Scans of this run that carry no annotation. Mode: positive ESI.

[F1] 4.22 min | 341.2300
minor: 163.0726 / 209.0781 / 241.1405 / 247.1661 / 267.1202
moderate: 239.1249 / 271.1512 / 277.1767 / 309.2029 / 341.2265
major: 165.0882 / 195.0985

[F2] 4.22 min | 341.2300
minor: 193.2271 / 196.0471 / 267.3140 / 309.2749 / 323.3545
moderate: 209.1882 / 277.3233
major: 195.1736 / 271.2711

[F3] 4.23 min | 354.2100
moderate: 103.1244 / 125.0974 / 127.1710 / 140.0964 / 181.1679 / 184.2005 / 191.2383 / 195.1041 / 200.2581 / 207.1734 / 226.2862 / 267.2849 / 279.3331 / 280.2711 / 281.2030 / 291.3004 / 294.2225 / 295.3553 / 310.2473 / 318.3786 / 322.3964 / 332.7330 / 337.3806
major: 113.1339 / 172.1697 / 221.1950 / 309.2306 / 336.3868

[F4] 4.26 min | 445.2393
minor: 139.1712 / 140.1395 / 152.1460 / 187.2214 / 197.1649 / 209.2337 / 211.2000 / 267.2419 / 307.3249 / 312.1711 / 314.2587 / 341.2315 / 355.3443 / 372.3545 / 387.4633 / 415.3843 / 428.4714
moderate: 123.0839 / 137.0873 / 183.1048 / 237.2425 / 239.2456 / 255.2902 / 295.3366 / 297.3211 / 311.3440 / 353.4156 / 413.4367 / 427.4497 / 429.2600
major: 181.2102 / 195.2004 / 313.3194 / 371.3690

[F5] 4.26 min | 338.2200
major: 95.0857 / 109.8748 / 123.0800 / 140.1429 / 154.8324 / 167.1536 / 169.1703 / 219.8753 / 250.1513 / 289.3330 / 334.8149

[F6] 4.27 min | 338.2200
minor: 137.1505 / 143.1731 / 181.2149 / 187.2074 / 212.2555 / 235.2697 / 249.2782
moderate: 141.1568 / 210.2307 / 215.1866 / 221.8607 / 245.2844 / 251.2062 / 268.3064 / 269.2678 / 275.3461 / 277.8535 / 282.3457 / 285.2625 / 292.3139 / 303.3555
major: 123.1444 / 167.2173 / 254.2338 / 293.3099 / 320.3151 / 321.3112

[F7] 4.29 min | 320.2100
minor: 124.1625 / 143.1083 / 178.0175 / 179.1805 / 190.1914 / 203.1960 / 215.2701 / 262.8070 / 271.1335 / 278.3154 / 281.0539 / 287.1058 / 311.9893
moderate: 115.1409 / 123.0096 / 127.1357 / 139.1767 / 227.2642 / 243.2093 / 260.1898 / 267.2939 / 275.3413 / 286.0304 / 301.3212
major: 113.1464 / 285.2278 / 302.3452 / 303.3202

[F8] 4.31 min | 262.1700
minor: 111.0681 / 140.1428 / 153.1143
moderate: 113.0833 / 138.0910 / 155.1060 / 156.1014 / 172.0965
major: 98.0601 / 217.1178

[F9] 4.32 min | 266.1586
major: 103.0382 / 107.0435 / 138.0985 / 140.1083 / 145.0408 / 190.1072 / 230.0665 / 258.9001 / 263.2810

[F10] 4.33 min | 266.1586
minor: 96.0299 / 140.8326 / 166.1901 / 183.2027 / 187.2117 / 190.1842 / 194.1765 / 208.2601 / 213.1598 / 224.2824 / 225.1934 / 231.1503 / 247.2196
moderate: 138.1143 / 140.1694 / 156.1727 / 206.2007 / 209.2463 / 220.2542 / 234.2664 / 249.2110
major: 248.2477

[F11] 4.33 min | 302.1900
minor: 100.9825 / 138.0508 / 151.1358 / 161.1749 / 189.2187 / 243.2812 / 254.9417 / 268.2263 / 274.2557
moderate: 123.1352 / 137.1514 / 203.1471
major: 239.2584 / 285.2442

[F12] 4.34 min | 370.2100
minor: 354.2110
moderate: 89.0707 / 133.0884 / 177.1121 / 221.1761 / 265.2210
major: 353.2955

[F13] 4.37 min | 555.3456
minor: 231.1517 / 322.2052 / 383.2148 / 404.3407
moderate: 157.2025 / 181.1551 / 213.2694 / 293.3480 / 323.2975 / 339.3844 / 353.4293 / 365.4308 / 369.4344 / 387.3514 / 423.4876 / 427.4384 / 442.8192 / 443.4880 / 445.4240 / 455.4535 / 467.5158 / 496.9039 / 523.5763 / 538.6353 / 546.8361 / 549.3434
major: 461.4461 / 479.4590 / 495.4898 / 497.5200 / 537.4999

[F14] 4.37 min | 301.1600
moderate: 115.0745 / 117.9267 / 121.0594 / 138.1273 / 146.0805 / 183.0382 / 232.0053 / 283.7344
major: 140.1441 / 156.1379 / 183.1484 / 283.1993 / 301.1573

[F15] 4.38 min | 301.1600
minor: 103.0671 / 122.1091 / 137.0582 / 159.0872 / 226.2153 / 230.9514 / 244.2168
moderate: 123.1037 / 168.9395 / 183.2203 / 201.2546 / 212.8621 / 223.2664 / 226.9737 / 241.3026 / 242.2029 / 269.2319 / 282.1698 / 284.3046
major: 283.2711

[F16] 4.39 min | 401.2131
minor: 140.1533 / 181.8826 / 237.2658 / 257.2917 / 325.3788 / 367.4323
moderate: 122.9649 / 137.0968 / 183.1477 / 193.2146 / 196.0131 / 197.1569 / 211.1779 / 227.2902 / 239.2492 / 251.2437 / 255.2351 / 268.2906 / 271.3121 / 283.2670 / 313.9334 / 323.3580 / 326.3945 / 328.0752 / 343.3344 / 353.4115 / 369.3748 / 384.3709
major: 181.1453 / 195.1855 / 253.2477 / 269.2554 / 313.2420 / 327.2996 / 341.3403 / 383.4132

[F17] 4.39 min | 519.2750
minor: 123.0776 / 138.1743 / 256.2310 / 269.2294 / 367.4510 / 446.2722 / 461.4364
moderate: 137.1190 / 181.2013 / 183.2232 / 187.2202 / 211.1709 / 237.2353 / 239.2417 / 267.2368 / 271.2789 / 295.3268 / 311.3110 / 325.3086 / 329.3579 / 353.3433 / 371.3414 / 385.3418 / 427.3769 / 459.4613 / 485.5352 / 487.4679 / 501.3882 / 510.5999
major: 195.2130 / 253.3193 / 255.2093 / 313.3105 / 327.2791 / 387.3550 / 445.4215

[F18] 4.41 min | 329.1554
minor: 95.0467 / 106.9173 / 121.0631 / 125.0205 / 138.0646 / 165.0518 / 197.1143 / 237.1108 / 239.0883 / 255.1564
moderate: 123.0417 / 137.0572 / 181.0834 / 183.0625 / 195.0992 / 197.0780
major: 255.1201 / 329.1570

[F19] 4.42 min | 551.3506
moderate: 99.0437 / 123.0800 / 129.8553 / 176.0615 / 200.0893 / 227.1268 / 253.1393 / 271.1492 / 327.1802 / 345.1264 / 345.1693 / 345.1816 / 359.1411 / 371.2051 / 374.8322 / 400.0819 / 409.0811 / 439.2041 / 452.3757 / 477.2208 / 477.2780
major: 123.0413 / 137.0571 / 169.0864 / 181.0841 / 187.1436 / 195.0990 / 197.0781 / 211.0936 / 255.1199 / 269.1367 / 271.0953 / 329.1577 / 495.2663

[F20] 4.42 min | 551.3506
moderate: 123.1396 / 169.1353 / 181.1645 / 195.1331 / 197.0905 / 269.3383 / 327.3778 / 347.1307 / 387.3109 / 401.4225 / 419.4296 / 439.4383 / 445.4940 / 461.4017 / 491.4991 / 517.6055 / 518.8337 / 542.8106
major: 213.2362 / 215.2390 / 255.3102 / 267.1422 / 271.3199 / 329.3722 / 343.3144 / 345.2957 / 359.3825 / 403.4456 / 457.4329 / 475.4457 / 477.4159 / 493.4371 / 495.4273 / 519.5054 / 533.6534 / 539.9835

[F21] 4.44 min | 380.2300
minor: 125.0996 / 166.1745 / 167.1957 / 185.1674 / 221.2779 / 277.3071 / 292.3043 / 327.2396 / 343.7419
moderate: 95.1169 / 99.1341 / 123.1627 / 131.0908 / 141.1696 / 163.1947 / 165.0071 / 195.1442 / 207.2281 / 227.0430 / 250.1810 / 271.2991 / 299.2415 / 301.1299 / 317.3406 / 322.3228 / 334.4091 / 335.2713 / 336.0720 / 345.3525 / 348.3594 / 363.4066
major: 306.2386 / 362.3375

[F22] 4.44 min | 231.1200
minor: 93.1058 / 97.0463 / 98.9093 / 101.1310 / 109.1283 / 121.1648 / 123.0720 / 157.1099 / 158.1916 / 165.0434 / 172.1874 / 182.8357 / 185.8473 / 193.2371 / 204.2516
moderate: 113.1405 / 118.0847 / 135.0367 / 141.1756 / 143.1594 / 153.1937 / 159.2059 / 167.0275 / 185.1590 / 197.1270 / 199.2249
major: 125.1616 / 184.1855 / 203.2574 / 213.1982 / 214.1432

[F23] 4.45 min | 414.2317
minor: 89.1159 / 265.2889 / 325.2971 / 353.3635 / 398.3477
moderate: 133.1437 / 177.1787 / 221.2188 / 309.3513
major: 397.3806

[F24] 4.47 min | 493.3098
minor: 139.1830 / 157.1628 / 227.2338 / 251.2484 / 269.2813 / 285.3509 / 287.2910 / 301.3071 / 315.1410 / 329.2891 / 343.3972 / 345.2787 / 359.3950 / 361.4255 / 367.3460 / 381.4055 / 403.4496 / 405.3279 / 415.2653 / 430.4362 / 433.4173 / 434.3426 / 447.4612 / 448.5128
moderate: 271.3067 / 383.3598 / 387.4161 / 399.1776 / 401.4525 / 417.3073 / 419.3969 / 435.5024 / 445.3587 / 461.4187
major: 187.2150 / 475.4408

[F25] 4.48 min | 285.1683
minor: 113.1289 / 125.1320 / 139.1820 / 161.2102 / 169.2065 / 170.1188 / 212.1915 / 214.2590 / 228.0312 / 230.0697 / 241.2758
moderate: 123.1572 / 136.9875 / 141.1143 / 156.1933 / 167.1247 / 171.2102 / 179.2217 / 184.1914 / 197.1692 / 207.0038 / 211.2159 / 227.1914 / 243.2919 / 249.1957 / 253.2514 / 257.2495 / 268.3134 / 270.2450
major: 183.1495 / 229.2317 / 239.2440 / 267.2029

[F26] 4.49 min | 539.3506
minor: 137.1416 / 155.1690 / 179.2070 / 195.1932 / 199.1932 / 213.2356 / 239.2768 / 253.2871 / 255.1901 / 273.2991 / 284.2754 / 295.3576 / 313.3035 / 319.2585 / 369.3107 / 387.4263 / 393.3800 / 429.3899 / 505.3701 / 522.9056
moderate: 123.0688 / 157.0829 / 409.3539 / 411.3531 / 427.3513 / 506.3228 / 507.4005 / 521.4337 / 530.4013 / 531.0383
major: 181.0967 / 215.1554 / 445.3116 / 463.3492 / 481.3361 / 522.2677

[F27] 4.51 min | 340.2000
minor: 123.0993 / 139.0525 / 152.1795 / 164.1972 / 166.1678 / 185.1501 / 196.9262 / 209.2594 / 224.1431 / 254.2963 / 266.2200 / 269.9568 / 276.2969 / 309.1251
moderate: 84.1177 / 156.1000 / 251.2838 / 281.3162 / 283.2573 / 289.2383 / 294.3000 / 297.1173 / 308.2717 / 310.3262 / 325.3565
major: 250.2935 / 322.2451 / 323.3310

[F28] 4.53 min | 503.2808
minor: 90.0635 / 123.0417 / 133.0500 / 134.0893 / 138.0653 / 151.0732 / 169.0836 / 177.1118 / 183.0629 / 197.0781 / 209.1146 / 235.1307 / 237.1103 / 251.1624 / 295.1518 / 295.1888 / 325.2014 / 355.2114
moderate: 133.0858 / 137.0571 / 139.0730 / 140.0808 / 179.1037 / 181.0833 / 197.1144 / 239.1253 / 255.1202 / 297.1669 / 313.1620 / 369.2247
major: 195.0989 / 253.1409 / 311.1828 / 371.2037 / 429.2452 / 503.2829

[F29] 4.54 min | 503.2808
minor: 235.2352 / 310.3320 / 329.3195 / 411.4803 / 413.3559 / 441.5172 / 442.4613 / 445.3340
moderate: 137.1171 / 177.1598 / 181.1756 / 197.2075 / 221.2442 / 239.2808 / 265.3303 / 295.3653 / 297.2767 / 307.2891 / 309.3119 / 312.2407 / 325.3658 / 353.3119 / 354.3499 / 355.3377 / 365.3864 / 383.3710 / 398.4561 / 471.5144
major: 195.1926 / 253.2817 / 311.3463 / 369.3833 / 371.3310 / 429.4084 / 485.4346 / 486.4622

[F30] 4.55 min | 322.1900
moderate: 129.1043 / 146.8154 / 149.0825 / 169.1140 / 171.0381 / 176.9934 / 184.2190 / 203.2481 / 209.2616 / 211.9618 / 214.2280 / 221.2661 / 224.8621 / 231.2171 / 239.8470 / 247.2576 / 251.3036 / 261.2649 / 269.3218 / 284.9005 / 292.2455 / 293.3623 / 313.8032
major: 138.1494 / 234.2753 / 277.3187

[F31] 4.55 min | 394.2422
moderate: 97.0645 / 97.9469 / 100.9972 / 113.0599 / 119.9566 / 125.0596 / 135.0803 / 140.1089 / 189.2424 / 266.2083
major: 209.1171

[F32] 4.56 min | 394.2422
minor: 115.1430 / 139.0835 / 145.0886 / 165.1786 / 171.1084 / 179.1929 / 238.1882 / 239.2431 / 255.2845 / 259.1944 / 262.3128 / 293.3108 / 297.3580 / 303.2347 / 334.2984 / 336.3163 / 341.1367 / 343.3538 / 349.3192 / 358.4288 / 362.3993 / 375.4190
moderate: 97.1223 / 113.1287 / 123.0901 / 125.1287 / 157.1787 / 209.1732 / 266.2428 / 289.2879 / 295.3123 / 313.2805 / 331.2752 / 359.3058
major: 376.3588 / 377.3069

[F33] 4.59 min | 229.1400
minor: 97.1022 / 116.1138 / 123.1391 / 127.9824 / 133.1430 / 141.1422 / 161.0001 / 167.0952 / 182.2212
moderate: 131.1461 / 173.2094
major: 211.2206

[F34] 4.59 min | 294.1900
moderate: 52.9713 / 102.0338 / 116.1217 / 143.0591 / 148.0301 / 154.1411 / 198.1129 / 205.9626 / 231.2531 / 248.3073 / 250.2394 / 265.2114 / 265.9107
major: 123.1430 / 193.7885 / 202.2440 / 212.9155 / 216.2414 / 234.2594 / 249.2065 / 277.3434

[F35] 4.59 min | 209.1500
minor: 113.0597 / 121.1012 / 123.0803 / 127.0726 / 135.0804 / 135.1168 / 149.0959 / 151.0751 / 163.1116 / 167.1066 / 180.1242 / 191.1065 / 191.1427
major: 139.0726 / 209.1508

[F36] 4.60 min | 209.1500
minor: 109.0983 / 140.0885 / 153.0968 / 173.2016 / 177.1572
moderate: 113.0785 / 149.1077 / 151.1630 / 163.1797
major: 139.1282 / 191.2072

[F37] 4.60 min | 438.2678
minor: 132.0644 / 227.2794 / 357.4336 / 407.1768
moderate: 109.1026 / 130.1447 / 131.1598 / 152.9516 / 165.1158 / 167.8180 / 171.1279 / 197.9223 / 205.1783 / 230.0878 / 269.7642 / 296.3620 / 359.6899 / 362.6723 / 364.3968 / 376.3080 / 380.4649 / 385.2776 / 387.2285 / 403.4801 / 406.3969 / 421.3094 / 429.3639
major: 341.2890 / 375.3334 / 420.4253

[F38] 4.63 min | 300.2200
minor: 75.0926 / 127.1013 / 226.2769 / 235.1804 / 253.2045 / 270.3249 / 272.3023
moderate: 130.1559 / 137.9148 / 156.1841 / 177.8366 / 183.1028 / 190.1738 / 210.1187 / 211.9775 / 212.8187 / 224.9098 / 239.2994 / 240.2776 / 241.2059 / 244.2827 / 256.1921 / 265.1997 / 280.6945 / 281.2973
major: 255.2981 / 268.3377 / 283.3198

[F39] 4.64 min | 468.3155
moderate: 105.0121 / 127.1093 / 127.9496 / 152.9576
major: 97.0649 / 99.0438 / 123.0809 / 141.0911 / 184.0736

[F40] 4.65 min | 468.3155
minor: 131.1156 / 140.1334 / 229.1581 / 239.1373 / 281.2980 / 295.3282 / 309.3860 / 322.3012 / 331.3568 / 350.4006 / 351.3936 / 421.4408 / 438.4648 / 460.0685
moderate: 99.1373 / 137.0379 / 184.2308 / 209.2644 / 278.3304 / 329.2845 / 368.4285 / 369.3240 / 371.3400 / 380.3737 / 388.2107 / 408.3351 / 410.4390 / 425.4985 / 433.3780 / 451.3912 / 459.4245
major: 123.0638 / 387.3192 / 405.3899 / 423.3238 / 450.3682

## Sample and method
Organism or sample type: Homo sapiens
Mass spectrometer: LTQ Orbitrap Velos
Material: primary human airway epithelial cells
Method: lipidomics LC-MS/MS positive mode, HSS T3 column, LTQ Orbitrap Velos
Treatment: icMERS-CoV infection
Time: 24 h
Study: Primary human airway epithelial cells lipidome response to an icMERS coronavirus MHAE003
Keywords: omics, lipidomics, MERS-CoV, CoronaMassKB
